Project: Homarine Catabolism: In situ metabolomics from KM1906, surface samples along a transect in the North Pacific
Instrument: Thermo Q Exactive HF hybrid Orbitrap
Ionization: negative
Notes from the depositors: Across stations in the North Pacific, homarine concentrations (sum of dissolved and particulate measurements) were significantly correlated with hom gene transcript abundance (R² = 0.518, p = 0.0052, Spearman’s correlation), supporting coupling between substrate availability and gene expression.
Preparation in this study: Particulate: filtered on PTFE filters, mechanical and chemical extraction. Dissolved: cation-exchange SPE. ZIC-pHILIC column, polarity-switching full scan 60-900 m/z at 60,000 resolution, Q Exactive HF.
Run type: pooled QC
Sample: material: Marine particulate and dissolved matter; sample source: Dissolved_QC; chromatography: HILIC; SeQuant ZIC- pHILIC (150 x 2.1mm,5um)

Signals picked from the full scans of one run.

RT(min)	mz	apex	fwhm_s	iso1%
12.79	61.001	3.1e5	7	-
12.84	106.040	8.5e5	4	-
12.88	61.987	2.2e6	6	-
12.88	122.967	3.5e5	68	-
12.90	90.970	4.6e5	238	-
12.92	214.081	5.1e5	42	-
12.93	228.932	5.3e5	85	-
12.93	96.976	4.0e5	104	-
12.96	222.915	2.9e5	84	-
13.07	61.987	3.1e6	15	-
13.09	106.040	1.7e6	4	-
13.09	107.035	4.9e5	6	-
13.09	109.040	3.4e5	5	-
13.09	132.056	3.1e5	11	-
13.09	91.029	3.0e5	6	-
13.12	188.939	5.0e5	91	-
13.16	165.019	5.1e5	16	11
13.19	133.013	4.4e5	18	-
13.24	61.987	2.1e6	16	-
13.32	106.040	6.8e5	3	-
13.32	83.024	3.0e5	6	-
13.44	211.911	2.8e5	9	-
13.46	162.959	7.1e5	101	-
13.46	61.017	6.5e5	6	-
13.46	212.236	3.3e5	10	-
13.47	61.001	3.4e5	37	-
13.55	100.985	4.6e5	248	-
13.63	61.987	2.2e6	6	-
13.67	106.040	2.1e6	5	-
13.67	107.035	6.2e5	5	-
13.67	109.040	6.2e5	6	-
13.67	83.024	4.7e5	6	-
13.67	65.013	4.1e5	6	-
13.67	132.056	3.8e5	6	-
13.67	91.029	2.8e5	6	-
13.73	100.985	4.1e5	39	-
13.80	106.040	1.1e6	6	-
13.84	61.987	1.9e6	7	-
13.92	115.075	3.1e5	121	-
13.95	262.961	3.4e5	16	-
13.97	222.968	5.5e5	16	-
13.97	214.081	4.9e5	8	-
13.97	61.001	3.4e5	24	-
13.98	61.987	1.7e6	4	-
14.00	374.952	6.6e5	17	-
14.01	200.986	1.5e7	17	7
14.01	99.988	6.6e5	17	-
14.03	61.987	2.0e6	5	-
14.09	65.013	2.8e5	4	-
14.09	61.017	2.8e5	33	-
14.09	211.912	2.8e5	14	-
14.11	61.017	5.9e5	12	-
14.17	61.987	1.9e6	8	-
14.24	61.987	2.0e6	7	-
14.29	288.950	3.2e5	11	-
14.29	262.954	3.0e5	7	-
14.31	88.987	3.1e6	10	2
14.32	106.040	5.3e5	4	-
14.32	211.912	2.9e5	10	-
14.34	98.955	1.0e6	4	-
14.34	270.926	5.3e5	6	-
14.35	138.970	2.6e6	11	-
14.35	61.987	1.5e6	6	-
14.35	252.915	3.6e5	7	-
14.35	238.891	3.2e5	8	-
14.38	456.809	2.9e5	21	-
14.46	216.909	2.5e6	22	-
14.49	61.987	1.3e6	6	-
14.49	195.927	4.3e5	15	-
14.49	254.894	2.9e5	14	-
14.49	79.956	2.9e5	18	-
14.51	96.959	8.2e7	17	0
14.51	194.927	2.6e7	15	0
14.51	314.877	5.5e5	15	-
14.52	97.958	7.1e5	16	-
14.56	176.916	2.7e5	14	-
14.57	61.017	3.2e5	21	-
14.59	434.827	2.7e5	16	-
14.60	336.859	7.0e5	21	-
14.62	174.937	1.9e6	20	-
14.64	62.996	8.4e6	1316	-
14.65	214.081	5.6e5	11	16
14.65	61.001	2.9e5	10	-
14.67	118.941	9.9e5	30	-
14.67	252.915	6.3e5	6	-
14.67	61.017	6.2e5	6	-
14.67	238.891	3.8e5	8	-
14.67	230.997	3.1e5	13	-
14.67	260.874	3.0e5	6	-
14.67	348.903	2.9e5	6	-
14.68	270.926	9.7e5	6	-
14.68	158.934	3.5e5	8	-
14.70	200.986	3.0e5	10	-
14.71	61.987	1.7e6	13	-
14.71	80.964	6.5e5	84	-
14.74	83.024	3.3e5	6	-
14.76	76.969	6.2e5	331	-
14.77	106.040	1.6e6	5	6
14.77	107.035	6.0e5	9	-
14.77	109.040	3.0e5	13	-
